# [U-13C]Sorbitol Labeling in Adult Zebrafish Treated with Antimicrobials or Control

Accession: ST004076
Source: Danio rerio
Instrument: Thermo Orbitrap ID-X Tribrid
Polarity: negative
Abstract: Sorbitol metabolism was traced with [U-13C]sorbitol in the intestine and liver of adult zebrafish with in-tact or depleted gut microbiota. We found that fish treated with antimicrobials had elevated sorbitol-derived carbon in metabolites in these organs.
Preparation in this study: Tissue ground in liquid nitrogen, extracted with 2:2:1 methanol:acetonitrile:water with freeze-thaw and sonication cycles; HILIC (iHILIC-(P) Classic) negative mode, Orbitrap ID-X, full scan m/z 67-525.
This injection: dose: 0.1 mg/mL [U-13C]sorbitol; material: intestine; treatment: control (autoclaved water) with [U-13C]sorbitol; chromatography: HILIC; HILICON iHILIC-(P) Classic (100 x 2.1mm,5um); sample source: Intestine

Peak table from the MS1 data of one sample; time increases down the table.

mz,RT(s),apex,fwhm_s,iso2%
114.981,808,8.8e3,2,-
466.787,808,8.7e3,4,-
290.890,808,5.7e3,7,-
159.965,808,5.7e3,6,-
564.842,808,5.0e3,7,-
409.871,808,4.8e3,5,-
314.886,808,3.4e3,5,-
256.949,808,1.3e4,7,-
308.900,808,7.4e3,10,-
160.993,808,4.7e3,8,-
116.072,808,4.2e3,5,-
256.947,809,1.4e4,12,-
390.875,809,7.2e3,8,-
352.925,809,4.0e3,13,-
75.009,809,6.4e3,11,-
121.039,809,3.8e3,11,-
182.990,810,9.1e3,11,-
202.079,810,4.1e3,13,-
213.916,810,9.6e3,6,-
173.424,810,8.8e3,3,-
348.836,810,7.4e3,7,-
162.939,810,5.5e3,9,-
98.957,810,4.0e3,5,-
143.971,810,3.7e3,10,-
330.870,810,3.6e3,8,-
99.007,811,8.1e3,6,-
117.019,811,7.8e3,8,-
83.025,811,4.2e3,4,-
232.893,811,4.2e3,7,-
338.969,811,3.4e3,8,-
194.937,811,1.4e4,7,-
490.870,811,6.5e3,11,-
348.838,811,6.4e3,4,-
103.041,811,6.2e3,7,-
466.788,811,4.6e3,4,-
238.996,812,2.3e4,3,-
157.949,812,6.2e3,13,-
214.919,812,5.4e3,8,-
546.793,812,4.7e3,3,-
434.948,812,3.8e3,13,-
143.071,812,3.7e3,7,-
120.038,812,1.4e4,9,-
156.950,812,1.3e4,13,-
173.423,812,9.5e3,17,-
175.032,812,6.4e3,7,-
158.950,812,6.1e3,10,-
79.957,812,5.9e3,6,-
174.885,812,4.8e3,8,-
115.040,812,4.5e3,7,-
174.991,812,4.1e3,12,-
256.968,812,3.5e3,4,-
272.924,812,3.2e4,8,-
392.893,812,3.0e4,7,-
130.087,812,1.4e4,14,-
314.896,812,4.9e3,6,-
174.983,812,3.4e3,4,-
156.995,813,5.9e4,6,-
156.996,813,3.1e4,5,-
156.999,813,1.1e4,6,-
310.880,813,1.1e4,9,-
310.882,813,1.1e4,6,-
332.862,813,7.7e3,7,-
194.939,813,5.5e3,6,-
114.937,813,4.7e3,10,-
76.979,813,3.5e3,13,-
292.914,813,3.4e3,7,-
88.004,813,3.3e3,11,-
410.859,813,2.6e4,9,-
272.926,813,2.2e4,7,-
143.021,813,2.1e4,3,-
336.971,813,1.5e4,11,-
68.996,813,6.9e3,7,-
216.919,813,6.7e3,7,-
332.871,813,5.9e3,6,-
201.027,813,5.6e3,13,-
278.929,813,5.5e3,11,-
112.052,813,4.0e3,13,-
240.992,813,3.4e3,9,-
448.815,814,1.3e4,9,-
296.914,814,1.1e4,7,-
278.931,814,4.5e3,4,-
98.956,814,1.1e4,7,-
118.992,814,6.5e3,6,-
174.974,814,6.0e3,6,-
196.983,814,5.4e3,8,-
196.933,815,6.8e3,9,-
216.921,815,5.3e3,5,-
140.987,815,4.5e3,5,-
140.963,815,4.5e3,8,-
178.963,815,1.2e4,8,-
296.915,815,6.8e3,6,-
278.989,815,6.4e3,1,-
123.903,815,5.5e3,4,-
474.896,815,5.0e3,6,-
295.919,815,4.8e3,6,-
414.875,815,3.6e3,8,-
376.919,816,2.3e4,9,-
294.906,816,1.2e4,7,-
197.942,816,5.8e3,17,-
131.035,816,3.6e3,11,-
238.994,816,5.1e4,9,-
432.841,816,1.4e4,6,-
73.030,816,7.2e3,9,-
141.004,816,5.1e3,7,-
111.020,816,4.7e3,2,-
376.964,816,3.9e3,8,-
344.958,816,3.7e3,7,-
530.819,816,3.3e3,3,-
141.012,817,2.4e4,4,-
316.898,817,9.2e3,8,-
178.965,817,7.3e3,6,-
200.945,817,7.1e3,6,-
141.034,817,6.3e3,2,-
141.048,817,5.3e3,7,-
101.025,817,4.1e3,14,-
316.888,817,3.7e3,8,-
141.013,817,4.0e4,3,-
141.027,817,9.8e3,5,-
140.987,817,8.3e3,5,-
141.070,817,8.0e3,4,-
262.955,817,6.4e3,11,-
514.844,817,4.2e3,5,-
372.903,818,7.1e4,23,-
238.996,818,2.2e4,5,-
78.959,818,1.3e4,5,-
278.986,818,1.3e4,9,-
320.997,818,2.7e4,9,-
403.000,818,5.4e3,7,-
398.901,818,5.4e3,6,-
262.957,818,4.0e3,4,-
146.025,818,3.4e3,3,-
142.996,819,1.1e4,17,-
156.987,819,1.1e4,4,-
198.943,819,7.3e3,12,-
116.972,819,5.5e3,11,-
360.990,819,5.0e3,9,-
480.904,819,4.0e3,6,-
197.944,819,3.9e3,7,-
176.962,819,1.2e4,8,-
272.936,820,1.0e4,3,-
458.923,820,5.9e3,8,-
299.006,820,3.7e3,9,-
361.949,820,3.5e3,4,-
224.023,820,1.3e4,11,-
162.984,820,5.7e3,11,-
198.944,820,4.2e3,3,-
394.885,821,3.4e4,15,-
263.012,821,2.2e4,11,-
127.002,821,1.4e4,6,-
143.991,821,5.1e3,10,-
416.867,821,1.5e4,13,-
387.026,821,9.1e3,9,-
382.927,821,7.0e3,10,-
120.038,821,6.6e3,9,-
305.024,822,7.5e4,9,2
360.945,822,3.7e4,11,-
127.001,822,2.1e4,10,-
246.983,822,7.2e3,13,-
116.973,822,4.7e3,8,-
464.930,822,4.2e3,5,-
328.984,822,3.6e3,9,-
280.946,822,3.5e3,10,-
141.022,822,4.2e4,10,-
498.871,822,6.4e3,10,-
141.014,823,5.4e4,4,-
174.953,823,3.2e4,4,-
300.924,823,1.5e4,13,-
263.015,823,1.2e4,12,-
345.016,823,8.5e3,9,-
94.981,823,5.9e3,3,-
279.948,823,4.7e3,10,-
119.038,823,4.4e3,2,-
204.970,823,4.0e3,12,-
146.966,823,8.8e3,11,-
442.948,823,7.0e3,10,-
78.959,824,5.0e4,6,-
196.943,824,1.3e4,14,-
196.945,824,1.2e4,11,-
174.952,825,2.7e4,4,-
181.010,826,6.4e4,11,-
78.959,826,3.8e4,3,-
246.981,826,1.1e4,11,-
130.088,826,8.5e3,3,-
96.961,826,5.4e3,5,-
142.024,826,5.4e3,6,-
140.956,826,3.4e3,6,-
123.903,826,1.1e4,2,-
141.009,826,9.6e3,4,-
140.965,826,6.5e3,4,-
174.946,826,5.6e3,3,-
141.029,827,5.3e3,5,-
78.959,828,2.8e4,4,-
611.146,828,3.8e3,7,-
305.071,828,3.5e3,6,-
174.953,830,2.9e4,12,-
305.069,830,4.9e3,9,-
94.981,830,3.8e3,3,-
141.020,831,4.5e4,7,-
196.945,833,6.1e3,8,-
73.030,833,3.5e3,14,-
120.039,834,4.5e3,5,-
103.041,834,4.2e3,17,-
223.022,835,8.2e3,4,-
78.959,836,4.9e4,5,-
125.900,836,1.8e4,5,-
78.959,837,5.6e4,2,-
174.947,837,6.3e3,7,-
116.072,837,3.7e3,7,-
174.949,838,5.7e3,4,-
255.235,840,7.9e3,16,-
166.975,840,4.1e3,9,-
243.012,840,3.4e3,7,-
89.025,841,9.2e4,2,-
125.900,841,3.1e4,6,-
78.959,843,6.4e4,12,-
75.009,843,3.5e3,6,-
68.996,844,2.3e4,13,-
114.936,844,1.9e4,12,-
256.949,844,4.9e3,14,-
78.959,844,5.5e4,3,-
83.026,844,4.0e3,5,-
570.849,844,3.7e3,25,-
125.900,845,3.1e4,3,-
202.079,845,2.5e4,3,-
125.900,846,2.9e4,5,-
351.925,846,3.5e3,31,-
89.025,847,1.0e5,3,-
123.902,847,8.0e4,15,-
174.950,847,9.8e3,2,-
174.952,848,3.9e4,5,-
99.007,848,4.9e3,4,-
89.025,848,1.1e5,2,-
120.038,848,6.8e3,15,-
156.943,848,3.3e3,8,-
125.900,849,3.0e4,5,-
116.935,849,4.4e3,4,-
174.961,850,4.3e4,9,-
156.950,850,5.0e3,10,-
119.038,851,6.3e3,17,-
101.025,851,4.8e3,20,-
272.927,851,3.7e3,5,-
96.970,851,2.3e4,18,-
120.039,851,6.7e3,2,-
141.013,851,5.4e3,7,-
128.036,851,3.5e3,8,-
78.959,852,5.5e4,2,-
174.953,852,3.9e4,8,-
157.124,852,3.4e3,7,-
121.030,853,3.4e3,4,-
78.959,854,5.3e4,8,-
442.017,855,8.2e3,9,-
96.970,856,2.3e4,10,-
191.021,856,6.9e3,4,-
174.966,857,8.9e3,6,-
156.951,857,4.4e3,3,-
141.021,858,8.8e3,2,-
201.027,858,4.7e3,36,-
78.959,859,5.4e4,5,-
256.949,859,4.7e3,8,-
89.025,859,1.2e5,16,-
111.010,859,4.5e3,2,-
88.041,859,3.5e3,4,-
270.103,859,3.3e3,14,-
174.953,860,2.9e4,12,-
174.947,860,7.1e3,4,-
191.015,860,3.8e3,4,-
125.900,860,3.0e4,4,-
82.041,860,3.6e3,16,-
174.960,861,5.2e4,4,-
117.020,861,4.0e3,5,-
142.021,862,2.0e4,7,-
275.017,862,4.9e3,10,-
278.944,862,4.3e3,4,-
116.935,862,5.0e3,5,-
118.993,862,4.3e3,4,-
174.947,863,7.5e3,3,-
174.968,863,6.6e3,5,-
174.944,863,3.9e3,7,-
191.015,864,8.8e3,5,-
127.898,864,4.1e3,7,-
111.009,865,1.0e5,4,-
174.953,865,2.7e4,11,-
191.016,865,8.4e3,7,-
87.009,865,9.3e3,7,-
366.984,865,6.2e3,8,-
99.007,866,4.0e3,4,-
173.009,866,6.8e3,10,-
256.962,867,5.6e3,6,-
147.947,867,3.6e3,7,-
121.031,867,3.5e3,8,-
125.900,868,3.5e4,8,-
174.961,868,4.0e4,14,-
191.025,868,1.2e4,5,-
141.020,868,1.1e4,7,-
78.959,868,6.6e3,2,-
121.032,868,3.3e3,3,-
191.026,869,1.3e4,3,-
191.028,869,3.9e3,3,-
112.052,869,4.8e3,26,-
96.970,870,1.6e4,4,-
89.025,871,1.1e5,9,-
174.953,871,3.0e4,4,-
120.038,872,8.7e3,5,-
174.961,872,5.7e4,11,-
117.020,872,4.8e3,7,-
255.234,873,9.0e3,7,-
116.072,874,5.5e3,5,-
89.025,874,1.2e5,4,-
78.959,874,5.3e4,6,-
156.949,874,4.4e3,7,-
75.009,875,4.2e3,8,-
118.993,875,9.2e3,16,-
156.949,875,7.2e3,16,-
115.041,875,3.8e3,13,-
131.082,875,3.5e3,8,-
482.962,876,1.1e4,10,-
78.959,877,5.5e4,19,-
125.900,877,4.0e4,7,-
176.935,877,4.5e3,71,-
174.968,878,4.7e3,5,-
111.009,878,3.5e3,4,-
142.020,879,2.1e4,60,-
78.959,880,5.3e4,2,-
243.011,880,4.1e3,42,-
99.007,881,5.4e3,3,-
174.950,881,4.9e3,3,-
121.029,881,3.9e3,57,-
89.025,883,1.2e5,7,-
78.959,883,4.4e4,5,-
106.041,883,3.5e3,10,-
201.027,884,5.0e3,8,-
89.025,884,1.1e5,3,-
117.019,884,8.1e3,46,-
106.041,885,3.3e3,4,-
174.963,887,1.3e4,9,-
113.000,887,4.4e3,7,-
174.951,889,2.2e4,4,-
115.040,889,3.3e3,5,-
78.959,890,4.1e4,6,-
174.961,890,3.9e4,86,-
371.539,890,3.4e3,11,-
78.959,891,3.8e4,4,-
99.007,892,4.3e3,2,-
89.024,892,1.2e5,4,-
283.266,892,3.6e3,7,-
121.031,893,3.5e3,7,-
78.959,894,3.9e4,5,-
121.031,895,4.3e3,23,-
135.045,895,3.3e3,28,-
174.966,895,6.5e3,11,-
174.967,895,4.9e3,5,-
174.991,895,4.1e3,4,-
146.101,896,7.5e3,13,-
88.004,896,3.7e3,4,-
112.052,896,4.6e3,11,-
73.030,896,4.0e3,5,-
156.949,897,6.2e3,19,-
145.101,897,3.5e3,10,-
112.988,898,8.8e3,22,-
106.041,898,3.6e3,10,-
78.959,899,4.5e4,3,-
99.007,899,4.9e3,2,-
117.020,901,4.3e3,5,-
89.025,901,1.3e5,2,-
78.959,901,4.5e4,2,-
174.951,902,1.6e4,5,-
68.996,902,3.8e4,58,-
125.900,904,4.1e4,19,-
89.025,904,1.3e5,8,-
243.011,904,4.3e3,11,-
78.959,905,4.2e4,4,-
256.949,906,3.5e3,8,-
120.038,906,1.1e4,3,-
78.959,907,4.2e4,5,-
125.900,907,3.3e4,7,-
94.981,908,3.0e4,4,-
201.027,909,5.8e3,17,-
174.108,909,4.9e3,13,-
131.082,910,8.0e3,16,-
174.948,910,3.7e3,10,-
147.029,911,3.5e3,7,-
191.020,912,9.5e4,8,-
78.959,912,3.9e4,8,-
192.023,912,3.4e3,9,-
338.989,915,2.2e4,9,-
120.038,915,1.5e4,11,-
121.031,915,6.6e3,20,-
99.007,915,3.9e3,3,-
174.949,916,5.9e3,4,-
87.009,916,3.5e3,7,-
156.950,916,5.6e3,37,-
278.943,916,4.9e3,4,-
89.025,918,1.3e5,5,-
125.900,918,4.1e4,8,-
135.045,921,3.7e3,12,-
78.959,922,3.9e4,8,-
88.041,922,4.7e3,5,-
78.959,922,5.0e3,3,-
96.970,923,2.7e4,61,-
99.007,925,6.6e3,4,-
